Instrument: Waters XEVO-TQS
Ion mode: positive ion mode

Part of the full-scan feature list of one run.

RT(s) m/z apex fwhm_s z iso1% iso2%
313 780.471 1.9e7 22 - - -
313 764.530 1.8e7 31 - - -
313 780.407 1.8e7 27 - - -
313 780.343 1.8e7 27 - - -
313 627.977 1.8e7 27 - - -
313 782.135 1.7e7 22 - - -
313 780.023 1.7e7 27 - - -
313 627.721 1.6e7 29 - - -
313 760.497 1.6e7 24 - - -
313 628.105 1.5e7 22 - - -
313 760.561 1.5e7 24 - - -
313 628.169 1.5e7 22 - - -
313 780.855 1.4e7 27 - - -
313 782.968 1.3e7 27 - - -
313 780.791 1.3e7 24 - - -
313 783.224 1.3e7 24 - - -
313 780.663 1.2e7 24 - - -
313 783.352 1.2e7 18 - - -
313 781.047 1.2e7 31 - - -
313 760.817 1.2e7 24 - - -
313 781.175 1.1e7 22 - - -
313 757.808 1.1e7 18 - - -
313 786.745 1.1e7 18 - - -
313 628.617 1.0e7 27 - - -
313 780.919 1.0e7 29 - - -
313 760.945 9.6e6 22 - - -
313 781.367 9.1e6 27 - - -
313 786.361 8.5e6 16 - - -
313 785.400 8.3e6 10 - - -
313 629.066 7.6e6 20 - - -
315 627.401 2.5e7 27 - - -
315 760.113 2.3e7 22 - - -
315 757.872 2.2e7 22 - - -
315 627.657 2.2e7 29 - - -
315 806.462 2.1e7 18 - - -
315 627.209 2.1e7 27 - - -
315 764.338 2.0e7 29 - - -
315 782.647 1.9e7 24 - - -
315 782.520 1.9e7 27 - - -
315 764.466 1.9e7 35 - - -
315 627.017 1.8e7 22 - - -
315 764.594 1.7e7 33 - - -
315 764.082 1.7e7 29 - - -
315 628.041 1.6e7 24 - - -
315 764.850 1.6e7 24 - - -
315 806.654 1.6e7 29 - - -
315 780.215 1.5e7 24 - - -
315 765.299 1.5e7 37 - - -
315 764.786 1.5e7 27 - - -
315 760.625 1.4e7 24 - - -
315 783.160 1.3e7 24 - - -
315 807.295 1.3e7 20 - - -
315 806.718 1.3e7 29 - - -
315 806.782 1.3e7 20 - - -
315 628.553 1.3e7 20 - - -
315 808.127 1.2e7 22 - - -
315 628.361 1.2e7 22 - - -
315 808.575 1.2e7 20 - - -
315 808.191 1.2e7 27 - - -
315 765.042 1.2e7 31 - - -
315 808.447 1.2e7 20 - - -
315 784.504 1.2e7 27 - - -
315 628.297 1.2e7 29 - - -
315 784.248 1.2e7 24 - - -
315 628.233 1.1e7 27 - - -
315 807.359 1.1e7 29 - - -
315 628.489 1.1e7 24 - - -
315 808.063 1.1e7 22 - - -
315 786.489 1.1e7 27 - - -
315 786.233 1.0e7 29 - - -
315 628.745 1.0e7 20 - - -
315 781.879 1.0e7 35 - - -
315 765.683 1.0e7 31 - - -
315 786.425 9.9e6 22 - - -
315 785.272 9.7e6 18 - - -
315 808.319 9.7e6 31 - - -
315 786.617 9.3e6 16 - - -
315 784.760 9.3e6 14 - - -
315 626.889 9.3e6 22 - - -
315 628.425 9.1e6 29 - - -
315 786.553 9.1e6 12 - - -
315 628.937 8.8e6 27 - - -
315 628.681 8.7e6 24 - - -
315 785.080 8.7e6 16 - - -
315 236.459 8.6e6 98 - - -
315 629.002 8.5e6 12 - - -
315 629.322 8.3e6 20 - - -
315 786.681 8.1e6 16 - - -
315 766.451 7.9e6 16 - - -
315 766.131 7.8e6 35 - - -
315 807.807 7.7e6 18 - - -
315 807.743 6.8e6 14 - - -
315 629.386 6.4e6 12 - - -
317 759.921 2.7e7 24 - - -
317 627.337 2.3e7 27 - - -
317 764.658 2.2e7 27 - - -
317 782.456 2.2e7 24 - - -
317 764.210 2.1e7 31 - - -
317 782.263 2.0e7 22 - - -
317 782.712 2.0e7 22 - - -
